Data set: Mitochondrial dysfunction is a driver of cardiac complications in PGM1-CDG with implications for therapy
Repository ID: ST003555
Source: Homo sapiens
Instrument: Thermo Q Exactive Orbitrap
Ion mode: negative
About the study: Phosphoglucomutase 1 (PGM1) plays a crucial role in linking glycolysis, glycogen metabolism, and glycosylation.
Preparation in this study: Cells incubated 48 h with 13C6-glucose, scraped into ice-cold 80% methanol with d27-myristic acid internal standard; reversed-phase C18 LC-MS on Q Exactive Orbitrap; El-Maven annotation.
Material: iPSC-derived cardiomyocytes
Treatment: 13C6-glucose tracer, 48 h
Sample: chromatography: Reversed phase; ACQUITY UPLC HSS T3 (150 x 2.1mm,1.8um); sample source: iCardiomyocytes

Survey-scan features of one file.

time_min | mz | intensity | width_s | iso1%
15.94 | 212.075 | 1.4e7 | 93 | -
15.94 | 197.040 | 3.4e6 | 19 | -
15.94 | 111.009 | 3.3e6 | 22 | -
15.94 | 170.119 | 2.5e6 | 137 | -
15.94 | 113.016 | 2.1e6 | 19 | -
15.94 | 112.012 | 1.7e6 | 19 | -
15.94 | 114.019 | 1.3e6 | 18 | -
15.94 | 269.122 | 8.8e5 | 27 | -
15.94 | 115.022 | 8.3e5 | 18 | -
15.95 | 376.022 | 6.1e5 | 19 | -
15.97 | 116.929 | 1.5e7 | 7 | -
15.97 | 268.119 | 6.5e6 | 30 | -
15.97 | 191.024 | 4.5e5 | 24 | -
15.99 | 121.030 | 9.4e6 | 13 | -
16.01 | 286.238 | 5.8e5 | 61 | -
16.03 | 122.033 | 7.7e5 | 23 | -
16.03 | 184.098 | 6.0e5 | 130 | -
16.06 | 116.929 | 1.4e7 | 3 | -
16.06 | 175.061 | 1.3e7 | 23 | 7
16.06 | 121.030 | 9.2e6 | 17 | -
16.10 | 141.017 | 1.5e7 | 3 | -
16.18 | 141.017 | 1.4e7 | 3 | -
16.20 | 141.017 | 1.5e7 | 3 | -
16.21 | 130.944 | 1.1e7 | 6 | -
16.24 | 116.921 | 3.3e6 | 61 | -
16.28 | 141.017 | 1.5e7 | 16 | -
16.29 | 172.098 | 3.2e6 | 42 | 9
16.34 | 116.929 | 1.6e7 | 5 | -
16.37 | 131.071 | 1.5e6 | 53 | 7
16.42 | 119.035 | 4.4e6 | 11 | -
16.43 | 100.934 | 5.7e6 | 145 | -
16.47 | 159.103 | 1.0e7 | 8 | -
16.53 | 132.924 | 3.7e6 | 152 | -
16.53 | 195.033 | 1.2e6 | 6 | -
16.55 | 180.103 | 5.3e5 | 72 | -
16.56 | 133.014 | 5.3e6 | 9 | -
16.56 | 270.134 | 1.9e6 | 44 | 13
16.56 | 198.114 | 1.6e6 | 74 | -
16.57 | 141.017 | 1.3e7 | 6 | -
16.57 | 130.944 | 1.3e7 | 25 | -
16.57 | 100.934 | 6.1e6 | 8 | -
16.57 | 99.926 | 2.3e6 | 179 | -
16.58 | 119.035 | 4.6e6 | 3 | -
16.58 | 116.921 | 3.3e6 | 9 | -
16.63 | 130.944 | 1.4e7 | 14 | -
16.63 | 141.017 | 1.2e7 | 9 | -
16.63 | 157.087 | 7.3e6 | 20 | -
16.63 | 133.014 | 5.5e6 | 12 | -
16.63 | 119.035 | 5.1e6 | 9 | -
16.68 | 100.934 | 6.1e6 | 5 | -
16.69 | 155.071 | 8.9e6 | 9 | -
16.69 | 157.087 | 8.8e6 | 4 | -
16.73 | 157.087 | 9.1e6 | 22 | 9
16.73 | 187.098 | 3.8e6 | 79 | 11
16.73 | 116.921 | 3.4e6 | 10 | -
16.79 | 119.035 | 4.7e6 | 6 | -
16.79 | 214.145 | 6.1e5 | 79 | -
16.80 | 141.017 | 1.2e7 | 3 | -
16.85 | 352.157 | 9.6e5 | 78 | 12
16.85 | 369.275 | 5.5e5 | 25 | 24
16.89 | 130.944 | 1.4e7 | 22 | -
16.89 | 100.934 | 6.0e6 | 8 | -
16.89 | 133.014 | 4.9e6 | 6 | -
16.89 | 116.921 | 3.3e6 | 6 | -
16.89 | 288.181 | 2.1e6 | 100 | 17
16.89 | 159.030 | 1.8e6 | 34 | 6
16.89 | 155.071 | 1.0e7 | 2 | -
16.89 | 119.035 | 5.0e6 | 4 | -
16.92 | 119.035 | 4.7e6 | 4 | -
16.94 | 116.929 | 1.5e7 | 3 | -
16.96 | 155.071 | 1.2e7 | 14 | 9
16.96 | 100.934 | 6.4e6 | 6 | -
16.96 | 133.014 | 4.6e6 | 5 | -
16.96 | 111.082 | 2.9e6 | 36 | -
16.96 | 205.035 | 1.3e6 | 20 | 7
16.96 | 224.129 | 7.9e5 | 47 | -
16.96 | 258.134 | 7.2e5 | 78 | 15
16.97 | 192.067 | 2.9e6 | 16 | -
16.99 | 119.035 | 5.1e6 | 4 | -
16.99 | 132.923 | 4.1e6 | 37 | -
16.99 | 156.103 | 3.9e6 | 186 | -
17.00 | 141.017 | 1.3e7 | 13 | -
17.00 | 129.056 | 5.8e6 | 5 | -
17.01 | 241.106 | 8.2e5 | 36 | -
17.04 | 100.934 | 6.0e6 | 4 | -
17.06 | 141.017 | 1.3e7 | 8 | -
17.06 | 129.056 | 1.1e7 | 3 | -
17.11 | 129.056 | 1.5e7 | 2 | -
17.12 | 100.934 | 5.8e6 | 3 | -
17.13 | 141.017 | 1.1e7 | 2 | -
17.16 | 141.017 | 1.1e7 | 3 | -
17.16 | 116.921 | 3.6e6 | 22 | -
17.16 | 99.926 | 2.3e6 | 12 | -
17.18 | 119.035 | 5.4e6 | 9 | -
17.18 | 143.108 | 2.5e6 | 57 | -
17.20 | 141.017 | 1.1e7 | 11 | -
17.20 | 168.103 | 6.7e5 | 58 | -
17.25 | 145.087 | 8.6e6 | 9 | -
17.25 | 116.929 | 1.6e7 | 3 | -
17.25 | 133.014 | 4.6e6 | 2 | -
